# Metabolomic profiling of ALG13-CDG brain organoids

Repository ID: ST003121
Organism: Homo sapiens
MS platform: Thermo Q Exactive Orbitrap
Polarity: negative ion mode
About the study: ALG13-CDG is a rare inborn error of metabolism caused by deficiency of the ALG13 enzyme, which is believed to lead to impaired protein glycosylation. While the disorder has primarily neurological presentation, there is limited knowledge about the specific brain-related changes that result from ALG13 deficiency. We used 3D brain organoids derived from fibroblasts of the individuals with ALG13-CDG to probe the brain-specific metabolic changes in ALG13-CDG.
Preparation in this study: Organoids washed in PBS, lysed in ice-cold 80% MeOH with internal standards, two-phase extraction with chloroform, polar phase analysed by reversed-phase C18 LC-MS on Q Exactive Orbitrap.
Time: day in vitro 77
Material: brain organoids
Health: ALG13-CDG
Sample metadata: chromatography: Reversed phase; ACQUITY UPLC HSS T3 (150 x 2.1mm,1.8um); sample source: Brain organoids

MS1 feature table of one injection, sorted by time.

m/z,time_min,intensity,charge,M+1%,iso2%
365.031,19.34,9.6e5,-,-,-
209.004,19.34,6.7e5,-,-,-
269.013,19.34,6.1e5,-,-,-
236.992,19.34,5.9e5,-,-,-
223.020,19.35,5.7e6,1,7,-
283.028,19.35,4.2e6,1,4,14
305.023,19.35,1.8e6,1,8,-
202.988,19.35,9.0e5,-,-,-
381.009,19.35,7.8e5,-,-,-
169.048,19.38,1.2e6,-,-,-
156.991,19.38,1.2e6,-,-,-
114.934,19.39,1.4e6,-,-,-
147.030,19.41,5.8e5,-,-,-
299.006,19.42,2.5e6,-,-,-
189.008,19.43,1.1e6,-,-,-
217.003,19.44,1.1e7,1,7,-
100.934,19.44,8.8e6,-,-,-
132.924,19.44,5.4e6,-,-,-
116.921,19.44,5.2e6,-,-,-
117.929,19.44,3.4e6,-,-,-
113.926,19.44,2.3e6,-,-,-
117.919,19.44,1.3e6,-,-,-
118.927,19.44,8.4e5,-,-,-
197.043,19.44,5.5e5,-,-,-
316.978,19.45,8.9e5,-,-,-
317.976,19.45,9.3e5,-,-,-
185.043,19.47,1.2e6,-,-,-
257.151,19.47,6.9e5,-,-,-
244.155,19.52,2.7e6,1,13,-
236.093,19.52,2.6e6,1,14,-
132.924,19.54,5.3e6,-,-,-
141.092,19.55,9.3e6,-,-,-
99.082,19.55,1.3e6,-,-,-
213.964,19.58,1.1e6,-,-,-
208.950,19.58,5.4e5,-,-,-
141.092,19.60,1.0e7,-,-,-
101.934,19.60,1.0e6,-,-,-
212.075,19.62,1.3e7,-,-,-
234.976,19.62,5.7e6,1,7,39
235.974,19.62,2.9e6,-,-,-
169.012,19.62,1.8e6,-,-,-
238.109,19.62,1.6e6,-,-,-
147.030,19.62,8.6e5,-,-,-
260.187,19.62,7.3e5,-,-,-
163.040,19.68,1.3e6,-,-,-
141.092,19.69,1.3e7,-,-,-
147.030,19.70,9.1e5,-,-,-
103.040,19.73,5.8e6,-,-,-
221.140,19.74,1.1e6,-,-,-
141.092,19.75,1.4e7,-,-,-
157.087,19.75,1.0e7,1,9,-
159.103,19.75,7.0e6,-,-,-
116.921,19.75,4.7e6,-,-,-
203.129,19.75,1.8e6,1,10,-
147.030,19.75,1.1e6,-,-,-
187.098,19.76,4.5e6,-,-,-
239.090,19.76,9.1e5,-,-,-
141.092,19.78,1.4e7,-,-,-
579.028,19.78,3.1e6,1,16,-
601.010,19.78,5.5e5,-,-,-
147.030,19.81,1.1e6,-,-,-
199.098,19.83,6.2e5,-,-,-
289.010,19.84,7.2e5,-,-,-
141.092,19.86,1.5e7,-,-,-
159.103,19.88,7.4e6,-,-,-
130.944,19.89,1.7e7,-,-,-
209.080,19.90,3.4e6,1,9,-
141.092,19.91,1.7e7,-,-,-
147.030,19.91,1.2e6,-,-,-
212.075,19.94,1.4e7,-,-,-
113.097,19.94,6.2e6,-,-,-
156.067,19.94,5.4e6,-,-,-
272.187,19.95,9.5e5,-,-,-
200.166,19.95,6.0e5,-,-,-
198.114,19.98,1.6e6,1,10,-
130.944,20.01,1.7e7,-,-,-
195.100,20.03,1.9e6,-,-,-
113.097,20.06,1.3e7,-,-,-
94.981,20.06,1.0e6,-,-,-
234.135,20.06,6.7e5,-,-,-
113.097,20.09,1.3e7,1,8,-
286.239,20.10,2.3e6,-,-,-
147.030,20.10,1.2e6,-,-,-
222.150,20.10,1.1e6,1,16,-
158.119,20.11,6.2e6,-,-,-
228.160,20.11,2.5e6,-,-,-
209.067,20.12,1.7e6,-,-,-
274.166,20.13,2.5e6,1,15,-
108.996,20.13,7.3e5,-,-,-
135.045,20.14,8.4e6,-,-,-
185.130,20.14,6.2e5,-,-,-
270.096,20.15,6.8e5,-,-,-
156.067,20.20,1.5e7,1,7,-
132.924,20.20,5.5e6,-,-,-
116.921,20.20,4.9e6,1,9,-
186.114,20.20,4.3e6,1,9,-
188.093,20.20,2.7e6,-,-,-
125.097,20.20,1.8e6,-,-,-
113.061,20.20,1.0e6,-,-,-
114.093,20.20,9.3e5,-,-,-
